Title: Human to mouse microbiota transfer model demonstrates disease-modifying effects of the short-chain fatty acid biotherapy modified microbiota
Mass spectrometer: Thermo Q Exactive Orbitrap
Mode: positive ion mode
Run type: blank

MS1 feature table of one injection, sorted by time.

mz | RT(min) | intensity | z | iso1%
327.0513 | 16.58 | 1.6e5 | - | -
266.1514 | 16.58 | 1.3e5 | - | -
860.5947 | 16.58 | 1.2e5 | - | -
876.5685 | 16.58 | 1.2e5 | - | -
307.2137 | 16.58 | 8.9e4 | - | -
186.0766 | 16.58 | 8.6e4 | - | -
114.1280 | 16.58 | 8.5e4 | - | -
145.1339 | 16.58 | 8.1e4 | - | -
624.7249 | 16.59 | 2.3e5 | - | -
760.6381 | 16.59 | 2.0e5 | - | -
454.7256 | 16.59 | 1.9e5 | - | -
139.9783 | 16.59 | 1.8e5 | - | -
334.7883 | 16.59 | 1.7e5 | - | -
562.7255 | 16.59 | 1.3e5 | - | -
235.8673 | 16.59 | 1.3e5 | - | -
144.9767 | 16.59 | 1.0e5 | - | -
168.0779 | 16.59 | 9.5e4 | - | -
254.1028 | 16.59 | 8.7e4 | - | -
750.6454 | 16.59 | 8.6e4 | - | -
212.1228 | 16.59 | 7.7e4 | - | -
378.2156 | 16.61 | 2.6e5 | - | -
421.1744 | 16.61 | 2.3e5 | - | -
290.8327 | 16.61 | 2.3e5 | - | -
398.3253 | 16.61 | 1.3e5 | - | -
722.6844 | 16.61 | 1.3e5 | - | -
340.3152 | 16.61 | 1.2e5 | - | -
262.1438 | 16.61 | 1.1e5 | - | -
168.8626 | 16.61 | 1.1e5 | - | -
840.6108 | 16.61 | 1.1e5 | - | -
412.1930 | 16.63 | 1.7e5 | - | -
292.8310 | 16.63 | 1.5e5 | - | -
679.4514 | 16.63 | 1.0e5 | - | -
261.0531 | 16.63 | 1.0e5 | - | -
233.1393 | 16.63 | 1.0e5 | - | -
129.1026 | 16.63 | 9.3e4 | - | -
128.0821 | 16.63 | 9.0e4 | - | -
179.1071 | 16.63 | 8.7e4 | - | -
165.0681 | 16.64 | 1.3e5 | - | -
762.6368 | 16.64 | 1.2e5 | - | -
250.8085 | 16.64 | 1.0e5 | - | -
181.1340 | 16.64 | 8.8e4 | - | -
297.2008 | 16.64 | 8.4e4 | - | -
230.2232 | 16.64 | 8.0e4 | - | -
294.2190 | 16.64 | 7.7e4 | - | -
252.8421 | 16.66 | 2.4e5 | - | -
678.6556 | 16.66 | 1.9e5 | - | -
462.7696 | 16.66 | 1.9e5 | - | -
210.1369 | 16.66 | 1.7e5 | - | -
245.9786 | 16.66 | 1.5e5 | - | -
232.0407 | 16.66 | 1.1e5 | - | -
438.7244 | 16.66 | 8.4e4 | - | -
113.0712 | 16.66 | 8.1e4 | - | -
660.6830 | 16.67 | 2.5e5 | - | -
140.9179 | 16.67 | 2.4e5 | - | -
416.7404 | 16.67 | 1.9e5 | - | -
524.7705 | 16.67 | 1.2e5 | - | -
193.1344 | 16.67 | 1.1e5 | - | -
220.8901 | 16.67 | 8.2e4 | - | -
677.6564 | 16.67 | 8.0e4 | - | -
252.1246 | 16.67 | 7.8e4 | - | -
218.1869 | 16.69 | 1.1e5 | - | -
117.0661 | 16.69 | 8.0e4 | - | -
738.6576 | 16.70 | 2.4e5 | - | -
560.7265 | 16.70 | 2.0e5 | - | -
262.8563 | 16.70 | 1.8e5 | - | -
122.9457 | 16.70 | 1.6e5 | - | -
578.6992 | 16.70 | 1.4e5 | - | -
380.7846 | 16.70 | 1.2e5 | - | -
140.0216 | 16.70 | 9.7e4 | - | -
172.0972 | 16.70 | 9.3e4 | - | -
154.9183 | 16.72 | 2.5e5 | - | -
100.1124 | 16.72 | 2.0e5 | - | -
122.5474 | 16.72 | 1.4e5 | - | -
98.9260 | 16.72 | 1.4e5 | - | -
235.9038 | 16.72 | 1.1e5 | - | -
213.1235 | 16.72 | 1.1e5 | - | -
270.0831 | 16.72 | 1.0e5 | - | -
189.1719 | 16.72 | 9.3e4 | - | -
128.1073 | 16.72 | 9.0e4 | - | -
318.7841 | 16.73 | 1.1e5 | - | -
960.5489 | 16.73 | 1.1e5 | - | -
598.6823 | 16.73 | 1.0e5 | - | -
239.1499 | 16.73 | 8.7e4 | - | -
280.1655 | 16.73 | 8.3e4 | - | -
340.2045 | 16.75 | 1.6e5 | - | -
293.2345 | 16.75 | 1.1e5 | - | -
284.1975 | 16.75 | 9.8e4 | - | -
94.9401 | 16.77 | 2.1e5 | - | -
212.1288 | 16.77 | 2.1e5 | - | -
422.8151 | 16.77 | 2.0e5 | - | -
176.8549 | 16.77 | 1.7e5 | - | -
280.8289 | 16.77 | 1.0e5 | - | -
144.9767 | 16.77 | 9.2e4 | - | -
270.1818 | 16.77 | 9.2e4 | - | -
253.0517 | 16.77 | 8.8e4 | - | -
237.1799 | 16.78 | 2.6e5 | - | -
776.6118 | 16.78 | 1.6e5 | - | -
273.0742 | 16.78 | 1.1e5 | - | -
274.1404 | 16.78 | 1.1e5 | - | -
444.7974 | 16.78 | 1.0e5 | - | -
